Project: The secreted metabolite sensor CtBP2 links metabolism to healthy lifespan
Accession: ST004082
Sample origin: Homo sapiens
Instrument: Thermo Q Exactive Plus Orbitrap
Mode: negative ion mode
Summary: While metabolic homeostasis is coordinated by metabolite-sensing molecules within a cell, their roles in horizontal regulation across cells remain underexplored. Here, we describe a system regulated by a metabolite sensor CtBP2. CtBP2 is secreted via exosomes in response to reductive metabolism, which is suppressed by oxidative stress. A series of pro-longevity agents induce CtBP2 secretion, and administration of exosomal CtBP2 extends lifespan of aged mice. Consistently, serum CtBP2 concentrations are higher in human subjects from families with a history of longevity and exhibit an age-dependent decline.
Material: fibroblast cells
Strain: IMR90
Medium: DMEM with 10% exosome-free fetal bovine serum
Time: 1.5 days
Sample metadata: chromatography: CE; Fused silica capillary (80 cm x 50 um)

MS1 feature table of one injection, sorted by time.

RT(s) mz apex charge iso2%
635 543.943 9.7e3 - -
635 281.027 6.4e3 - -
635 701.941 1.8e5 1 -
635 1004.428 1.1e4 - -
635 77.996 6.5e3 - -
635 763.403 5.2e3 - -
636 799.919 3.7e4 1 -
636 76.970 1.5e4 - -
636 897.896 8.6e3 - -
636 356.992 5.6e3 - -
636 155.002 1.3e4 - -
636 352.996 1.1e4 - -
636 354.993 1.1e4 - -
636 394.518 4.8e3 - -
638 108.996 3.8e4 - -
638 152.019 1.5e4 - -
638 611.096 8.3e3 1 -
638 305.045 2.1e5 1 5
638 500.998 3.4e4 1 6
638 403.021 2.1e4 1 7
638 98.974 8.4e3 - -
638 598.975 7.9e3 1 -
638 709.073 7.3e3 1 -
638 247.057 6.1e3 - -
639 176.936 3.9e4 - -
639 199.001 1.1e4 - -
639 94.981 4.4e4 - -
639 296.978 7.9e3 - -
640 76.970 1.8e4 - -
641 610.799 3.0e4 - -
641 334.879 1.7e4 - -
641 216.928 9.6e3 - -
642 75.562 1.9e4 - -
642 98.974 7.2e3 - -
644 133.992 2.9e4 1 4
644 414.845 7.5e3 - -
644 488.877 3.4e4 - -
644 236.902 1.2e4 - -
644 432.856 1.0e4 - -
644 329.945 6.0e3 - -
644 608.835 5.5e3 - -
645 231.968 2.0e4 - -
645 684.831 6.2e3 - -
645 194.946 2.5e5 1 -
645 292.923 1.3e5 - -
645 108.996 4.0e4 - -
645 176.936 3.8e4 - -
645 133.992 3.1e4 1 4
645 76.970 1.8e4 - -
645 510.859 6.6e3 - -
645 300.471 4.9e3 - -
646 390.900 6.7e4 - -
646 254.913 6.3e3 - -
646 512.822 2.3e4 - -
646 586.854 2.0e4 - -
646 412.882 8.0e3 - -
647 352.890 5.8e3 - -
648 401.015 9.0e3 1 -
649 676.935 4.8e3 - -
649 480.982 2.8e4 1 4
649 578.958 1.0e4 1 -
650 98.974 7.1e3 - -
650 524.992 5.2e3 - -
650 231.062 4.2e4 1 -
650 329.039 7.8e3 - -
651 409.145 4.7e3 - -
651 75.561 1.9e4 - -
651 314.905 6.3e3 - -
652 94.981 3.7e4 - -
653 366.960 6.6e4 1 4
653 171.006 3.2e5 1 1
653 268.983 9.4e4 1 2
653 343.020 3.6e4 1 -
653 464.937 3.4e4 1 -
653 562.913 1.8e4 - -
653 440.996 1.7e4 1 -
653 538.973 9.0e3 - -
653 660.890 7.0e3 - -
653 636.950 6.9e3 - -
655 76.970 1.9e4 - -
656 243.062 7.0e3 - -
656 166.066 4.8e3 - -
657 775.908 1.0e4 - -
657 683.931 5.0e3 - -
658 677.930 4.0e4 1 4
658 601.935 1.6e4 1 -
658 699.912 9.2e3 - -
658 628.942 6.0e3 - -
659 579.953 1.2e5 1 4
659 176.936 4.7e4 - -
659 292.473 2.3e4 - -
659 192.018 2.1e4 1 -
659 187.097 1.1e4 1 -
659 98.974 8.3e3 - -
659 745.450 7.1e3 - -
659 734.459 6.1e3 - -
660 218.067 2.0e4 - -
660 585.954 2.0e4 1 -
660 888.967 9.0e3 - -
660 647.474 7.4e3 - -
